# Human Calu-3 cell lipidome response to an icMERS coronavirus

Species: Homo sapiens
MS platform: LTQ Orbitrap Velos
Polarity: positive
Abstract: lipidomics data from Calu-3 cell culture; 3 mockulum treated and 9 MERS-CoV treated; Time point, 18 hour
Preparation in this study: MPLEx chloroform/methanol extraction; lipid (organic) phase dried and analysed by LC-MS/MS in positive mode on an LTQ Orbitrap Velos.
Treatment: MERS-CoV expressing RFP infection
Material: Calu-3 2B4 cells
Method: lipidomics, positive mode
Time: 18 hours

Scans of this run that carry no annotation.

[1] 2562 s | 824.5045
strong (>30%): 824.5082
medium (5-30%): 164.0067 219.1743 220.1777 325.1523 326.1551 368.1580 369.1611 370.1638 386.1682 387.1716 586.3232 587.3281 588.3305 603.3560 605.3382 606.3414 767.4383 768.4446
weak (<5%): 184.0734 221.1807 241.1564 242.1598 245.1508 282.1467 371.1786 388.1753 602.3481

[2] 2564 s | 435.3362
strong (>30%): 290.1605 291.1450 417.4181 418.4353
medium (5-30%): 85.0695 99.0505 127.0140 128.0316 141.1266 142.0872 150.0476 154.0891 171.0589 225.1412 276.0989 277.1195 294.2249 295.2788 308.2464 309.2709 321.0617 323.0998 369.4149 375.4054 379.3254 393.3985 399.4442 416.4601

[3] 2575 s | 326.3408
strong (>30%): 251.0237 267.2204 308.2133 309.2103
medium (5-30%): 95.0917 155.9941 175.0354 252.2273 253.2617 254.1465 266.2326 268.2388 271.3224 284.2583 290.2878 291.3112
weak (<5%): 125.0360 154.1563 184.1896 241.1784

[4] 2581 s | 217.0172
strong (>30%): 155.0617 157.1365 173.1264 199.1115
medium (5-30%): 111.0222 114.1215 128.9671 147.0453 158.0722 161.0764 174.9936 175.9458 198.1245
weak (<5%): 83.0261 189.1854

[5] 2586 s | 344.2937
strong (>30%): 254.2955 327.3240 329.3860
medium (5-30%): 283.7783 328.3782
weak (<5%): 241.9989 255.2961

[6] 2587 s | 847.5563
strong (>30%): 219.1744
medium (5-30%): 163.1120 184.0728 205.1584 334.1768 552.3423
weak (<5%): 97.0650 450.1311

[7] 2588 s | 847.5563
strong (>30%): 552.4245 662.6924 770.5897
medium (5-30%): 219.1091 524.4766 574.3649 606.3279 630.3893 648.7147 661.6825 663.3530 686.3792 718.2706 829.7328
weak (<5%): 580.4318 774.3398

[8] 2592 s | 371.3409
strong (>30%): 259.1530 329.0797 352.4267 353.2397
medium (5-30%): 110.9486 128.9806 132.9827 147.0571 194.9925 203.0959 241.2123 252.9442 269.2105 283.2886 287.1640 289.0586 295.0623 299.3667 300.3563 301.2805 311.1379 313.2738 315.1915 330.1046 354.2091 355.0791
weak (<5%): 227.1315 239.1703

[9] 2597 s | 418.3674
strong (>30%): 149.0513 400.4382 401.3792
medium (5-30%): 120.9468 122.9857 135.9632 166.0401 177.1250 274.3376 305.0061 308.3233 317.3169 320.3070 331.2366 332.9395 334.1604 345.3652 355.2231 358.9542 360.7542 361.3642 362.1812 372.3861 376.6769 382.3196 383.2816 403.1029 409.8566

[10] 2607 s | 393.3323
strong (>30%): 375.3624
medium (5-30%): 109.0612 249.2717 253.2869 267.2318 309.2762 339.2897 347.3928 357.4052 358.3612 376.3448 393.3380
weak (<5%): 122.9698 137.0255 165.0526 193.2133 207.1507 225.2267 239.1578 277.2690 281.2928 291.2657 295.3099 335.2503

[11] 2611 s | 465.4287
strong (>30%): 375.3419 393.3658 411.3440
medium (5-30%): 111.0163 124.9978 283.2692 297.2521 357.3233 391.3740 447.4165
weak (<5%): 253.1452 269.2529 281.1812

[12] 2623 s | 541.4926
strong (>30%): 485.3769 523.4984 524.4651
medium (5-30%): 201.0942 469.4565 479.4641 483.4185 486.6657 506.5330 522.5948
weak (<5%): 237.1924 441.4569 456.6811 505.5698

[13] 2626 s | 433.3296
strong (>30%): 85.0737 127.0268 141.0408 148.9477 275.1005 289.0879
medium (5-30%): 99.0517 293.0977 307.1604 415.3564

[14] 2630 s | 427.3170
strong (>30%): 217.0601 269.1595 315.1973 409.3766
medium (5-30%): 111.0367 128.9937 185.1364 203.1104 221.1577 259.1599 287.2647 355.2356 367.0538 371.3235 385.3018 391.3327 392.2081 408.3542 410.3682
weak (<5%): 141.1526 175.0873 297.1544 313.3227 324.3537 343.1638

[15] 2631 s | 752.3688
strong (>30%): 184.0278
medium (5-30%): 392.3525 462.9941 611.7538 665.6709 667.5424 691.7731 692.7817 693.4556 714.3035 734.6685 735.5720
weak (<5%): 227.0066 468.7591 653.5682 654.5748 694.6191

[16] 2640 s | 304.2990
strong (>30%): 269.3161 286.1727 287.1749
medium (5-30%): 140.0085 166.1813 175.1283 178.1470 179.0958 189.1205 192.1118 212.2612 241.0709 244.2548 259.2048 261.2296 262.1823 288.1448
weak (<5%): 142.1807 162.1131 247.2621

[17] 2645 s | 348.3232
strong (>30%): 330.3855 331.3623
medium (5-30%): 121.0688 177.1060 201.2133 250.2820 266.3145 277.1983 288.2486 307.1243 313.2952 338.8029 339.6947
weak (<5%): 111.0561 128.1160 136.0628 142.0561 165.1304 175.8575 192.1270 240.2135 249.2339 278.3186

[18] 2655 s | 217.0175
strong (>30%): 155.0952 157.0969 173.0300 199.1640
medium (5-30%): 115.0401 156.1355 158.0500 175.1172 189.2177
weak (<5%): 133.1316 147.0248 176.0342

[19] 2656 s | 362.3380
strong (>30%): 344.3270
medium (5-30%): 113.0893 137.1658 159.0916 166.1476 274.2966 279.2795 292.3348 303.0657 305.0929 306.1494 307.1596 319.9592 334.6567 345.3275
weak (<5%): 147.1818 174.0874 187.1621 230.1258 281.0491 302.2590 346.2238

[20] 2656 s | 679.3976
strong (>30%): 184.0732 621.3460
medium (5-30%): 108.8628 142.9552 185.0766 186.0770 340.3563 444.2279 537.1370 660.4536
weak (<5%): 98.9662 555.1567 615.2904 639.2671

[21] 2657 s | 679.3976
strong (>30%): 340.3763 621.4036
medium (5-30%): 184.0325 537.2313 619.6030 643.6271 661.5300 662.5793

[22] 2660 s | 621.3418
strong (>30%): 621.3508
medium (5-30%): 223.0520 225.0676 229.0989 239.0833 271.2057 279.1143 335.1772 337.1927 415.1799 433.1541 453.1225 509.1848
weak (<5%): 159.0805 161.0961 193.0410 213.1639 215.1431 243.1747 281.1303 285.1617 295.1451 351.2074 377.0925 397.0597 565.2314 565.3028

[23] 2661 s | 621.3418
strong (>30%): 415.1985 509.2167 565.2830
medium (5-30%): 225.0042 229.0674 239.0135 241.1667 271.1745 279.0577 335.1613 337.2405 433.1963 453.1506 603.6642
weak (<5%): 160.9811 562.6343

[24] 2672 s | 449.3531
strong (>30%): 85.0110 141.0511 142.0815 290.1370 291.2180 308.2144 309.2117 431.4576
medium (5-30%): 86.1028 99.0407 100.0680 109.0521 123.0557 143.1531 148.9555 149.9092 151.0238 165.0897 167.0451 167.9633 289.0911 307.1976 377.3801 389.4662 391.4285 393.3324 430.4678 432.4473

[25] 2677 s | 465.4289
strong (>30%): 375.4015 393.4073
medium (5-30%): 411.3956
weak (<5%): 357.3871

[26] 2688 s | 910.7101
strong (>30%): 559.3879 599.5417 650.5670 700.6605 711.9142 758.0312 823.8203 824.8098 825.6089 826.5902 848.9812 851.6470 856.0981 892.5931 893.6578 896.8934
medium (5-30%): 287.0248 563.3090 627.5819 655.3168 690.3652 694.6093 722.7086 725.7196 791.6520 809.6246 828.7036 875.6401

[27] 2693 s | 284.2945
strong (>30%): 248.2794 249.2512 266.2923 267.2747
medium (5-30%): 247.2908
weak (<5%): 185.1794

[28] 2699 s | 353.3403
strong (>30%): 299.2943 353.3392
medium (5-30%): 95.0853 97.1010 109.1011 111.1167 123.1168 281.2838
weak (<5%): 137.1326

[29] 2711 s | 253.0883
strong (>30%): 58.9765 193.0414 195.0081 196.1258 210.9848 235.1493
medium (5-30%): 138.1298 155.0827 165.1144 177.0251 178.2081 179.1339 197.1846 207.1798 210.1092 217.2688 218.2669 236.2067
weak (<5%): 169.0145 225.2863

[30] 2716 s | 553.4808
strong (>30%): 481.4474 535.4786
medium (5-30%): 409.3723 463.4358
weak (<5%): 427.3372

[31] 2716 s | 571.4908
strong (>30%): 272.9544 459.2663 515.3278
medium (5-30%): 128.9526 133.0844 290.9654 292.2046 403.2037
weak (<5%): 121.0998 164.9293 334.2484

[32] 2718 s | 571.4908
strong (>30%): 553.5551
medium (5-30%): 431.2837 515.4197 554.5597

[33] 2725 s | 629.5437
strong (>30%): 452.9750 629.5387
medium (5-30%): 315.3428 317.0090 350.8698 353.0422 368.8798 374.8532 431.3337 453.9783 517.3976 542.8878 571.5035
weak (<5%): 134.0992 246.7703 335.7475 361.2025 485.2553

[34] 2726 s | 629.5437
strong (>30%): 314.2849 316.8663 431.3861 517.4662 569.4990 571.5789 611.5663 612.5804
medium (5-30%): 283.2702 315.3434 352.9098 365.1841 461.4204 467.2620 469.2699 475.3625 487.4943 500.3683 509.4748 543.4891 570.9073 572.5484 573.7092 585.5762 591.1114 593.4930 594.5038 610.6454

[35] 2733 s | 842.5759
strong (>30%): 184.0600 463.3483 657.7473 723.6433 782.7609 786.5721 807.8478 824.7708
medium (5-30%): 393.1016 397.3692 485.3558 511.4475 582.4857 612.9614 622.6120 664.1010 700.6069 741.6174 744.6472 747.7312 755.7063 757.5536 760.3267 768.5498 770.3205 784.8451 806.7438 823.8540

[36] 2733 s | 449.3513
strong (>30%): 85.1073 99.0313 141.0372 142.0687 289.0587 290.0915 291.1988 308.1767 309.1726 431.4178
medium (5-30%): 86.0776 100.0987 143.0432 148.9356 149.9099 150.9679 307.2850 391.3561 407.4436 413.4595 430.4939 432.4476
weak (<5%): 83.0889 168.0446 389.3810

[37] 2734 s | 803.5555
strong (>30%): 219.1209 220.1033
medium (5-30%): 203.0612 204.0630 221.1018 730.4276 785.8397 786.5776

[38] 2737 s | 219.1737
strong (>30%): 203.0953
medium (5-30%): 121.1276 135.0331 149.1336 155.1706 159.0740 163.2033 177.0668 201.0890
weak (<5%): 105.0812 107.1475

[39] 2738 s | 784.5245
strong (>30%): 184.0734
medium (5-30%): 219.1743 220.1775 260.1651
weak (<5%): 261.1684 347.1809

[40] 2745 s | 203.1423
strong (>30%): 123.0658 147.0421 161.0527 175.1250 185.1791
medium (5-30%): 105.0715 107.0321 119.0320 121.0660 126.8941 131.0231 133.1294 143.1562 157.0987 159.1356 166.9352 174.1986

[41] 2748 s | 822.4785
strong (>30%): 604.4418
medium (5-30%): 184.0789 368.3219 386.1456 459.5145 483.3873 484.4200 510.5520 518.4737 586.4568 623.7053 681.9023 763.6539 766.6324 803.9301 804.8127
weak (<5%): 639.6111 762.7773

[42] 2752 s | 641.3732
strong (>30%): 194.9183 623.4478 624.5874
medium (5-30%): 207.0529 277.2989 407.2533 445.4041 466.5298 469.2937 499.5299 515.3630 517.4896 536.4918 547.6769 552.4896 567.5467 581.4672 583.5621 585.5209 599.6651 609.6240
weak (<5%): 283.2147 287.1639 291.0967 298.7219 378.0866

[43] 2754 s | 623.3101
strong (>30%): 267.2079 322.0015 606.1523
medium (5-30%): 249.2856 567.3842 604.8330
weak (<5%): 434.1926 565.6429

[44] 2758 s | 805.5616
strong (>30%): 370.2096 588.4247
medium (5-30%): 241.1208

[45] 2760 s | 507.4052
strong (>30%): 489.5544
medium (5-30%): 490.5598
weak (<5%): 488.5615

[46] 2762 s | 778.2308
strong (>30%): 183.9443 505.0911 743.1647
medium (5-30%): 280.9710 282.0208 282.9950 296.9877 299.0469 340.8329 355.0889 356.0862 357.0026 371.0610 372.0965 373.1287 429.0141 430.2075 431.1028 445.0447 446.1667 447.2032 503.0552 504.1017 521.1251 691.4089 742.0913 759.5910 760.7122

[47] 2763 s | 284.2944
strong (>30%): 248.2481 266.2548 267.2504
medium (5-30%): 249.2339
weak (<5%): 213.1837 247.2812

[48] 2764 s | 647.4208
strong (>30%): 535.2974 591.3593 647.4226
medium (5-30%): 479.2347

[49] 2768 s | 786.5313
strong (>30%): 184.0118 601.6879 768.6613
medium (5-30%): 568.4407 600.6760 701.6508 726.7083 727.7300 728.6667 730.8453 731.5373 769.7410
weak (<5%): 644.5592 645.6858 741.7638 751.6722

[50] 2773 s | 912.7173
strong (>30%): 632.3320 652.6068 792.5319 825.6818 852.6393 894.7208
medium (5-30%): 466.3288 469.3018 474.9304 504.3613 572.3976 650.1146 651.5834 678.4333 694.4050 726.6602 728.5208 782.6937 793.7551 806.4892 826.5502 827.6032 853.6494 854.7087 878.0579 886.5052 895.9205 900.5453

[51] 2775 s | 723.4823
strong (>30%): 540.4749 664.4679
medium (5-30%): 146.9820 184.0734 591.3583 647.4232
weak (<5%): 359.2581
